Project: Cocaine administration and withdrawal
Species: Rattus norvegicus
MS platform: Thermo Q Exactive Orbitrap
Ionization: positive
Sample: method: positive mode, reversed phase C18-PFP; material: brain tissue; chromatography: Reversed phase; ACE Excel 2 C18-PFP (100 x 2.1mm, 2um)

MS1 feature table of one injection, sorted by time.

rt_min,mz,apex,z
0.63,844.1,4.1e4,-
0.63,849.8,4.0e4,-
0.63,934.5,4.0e4,1
0.63,856.4,4.0e4,-
0.63,956.1,4.0e4,-
0.63,553.8,4.0e4,-
0.63,883.9,4.0e4,-
0.63,963.4,4.0e4,1
0.63,994.9,4.0e4,-
0.63,722.6,4.0e4,-
0.63,828.4,4.0e4,-
0.63,804.2,4.0e4,-
0.63,859.7,4.0e4,-
0.63,955.3,3.9e4,-
0.63,961.9,3.8e4,-
0.63,913.1,3.8e4,-
0.63,768.7,3.8e4,-
0.63,919.8,3.8e4,-
0.63,640.9,3.7e4,-
0.63,631.6,3.7e4,-
0.63,523.1,3.7e4,-
0.63,701.9,3.7e4,-
0.63,773.7,3.7e4,-
0.63,837.4,3.6e4,-
0.63,763.7,3.6e4,-
0.63,218.1,3.6e4,-
0.63,545.8,3.6e4,-
0.63,563.6,3.5e4,-
0.63,863.7,3.5e4,-
0.63,553.0,3.5e4,-
0.63,817.1,3.4e4,-
0.63,585.7,3.3e4,-
0.63,779.9,3.3e4,-
0.63,743.7,3.3e4,-
0.63,979.1,3.3e4,-
0.63,742.0,3.2e4,-
0.63,655.0,3.2e4,-
0.63,668.7,3.1e4,-
0.63,476.9,3.1e4,-
0.63,634.5,3.0e4,-
0.63,527.9,3.0e4,-
0.63,608.9,2.9e4,-
0.63,772.6,2.9e4,-
0.63,949.2,2.9e4,-
0.63,916.9,2.7e4,-
0.63,709.9,2.7e4,-
0.63,246.3,7.7e4,-
0.63,123.8,7.3e4,-
0.63,329.0,7.1e4,-
0.63,318.1,7.1e4,-
0.63,868.6,6.5e4,-
0.63,874.2,6.0e4,-
0.63,957.0,5.1e4,1
0.63,832.2,5.1e4,-
0.63,201.1,4.8e4,-
0.63,846.5,4.7e4,1
0.63,845.3,4.4e4,-
0.63,700.8,4.2e4,-
0.63,796.6,4.1e4,-
0.63,954.9,3.9e4,-
0.63,743.1,3.6e4,-
0.63,628.8,3.5e4,-
0.63,823.0,3.5e4,-
0.63,683.6,3.3e4,-
0.63,897.0,3.2e4,-
0.63,855.0,2.8e4,-
0.64,337.3,1.1e5,-
0.64,126.2,8.5e4,-
0.64,222.2,6.3e4,-
0.64,786.6,5.1e4,-
0.64,960.4,3.9e4,-
0.64,971.1,3.7e4,-
0.64,993.8,3.4e4,-
0.64,661.0,3.3e4,-
0.64,645.9,3.1e4,-
0.65,680.9,7.5e4,-
0.65,230.9,7.1e4,-
0.65,555.8,6.2e4,-
0.65,399.0,5.0e4,-
0.65,696.8,4.5e4,-
0.65,858.5,4.2e4,-
0.65,894.9,3.8e4,-
0.65,309.1,3.7e4,-
0.65,438.0,3.2e4,-
0.65,885.7,2.8e4,-
0.65,108.0,8.3e4,-
0.65,431.1,6.2e4,-
0.65,238.1,6.0e4,-
0.65,304.9,5.9e4,-
0.65,245.0,4.9e4,-
0.65,249.1,3.9e4,-
0.65,428.3,3.7e4,-
0.65,293.0,3.7e4,-
0.65,934.1,3.5e4,-
0.66,362.6,1.0e5,-
0.66,273.0,1.0e5,1
0.66,236.9,5.8e4,-
0.66,333.5,1.1e5,-
0.66,306.0,6.6e4,-
0.66,130.3,4.8e4,-
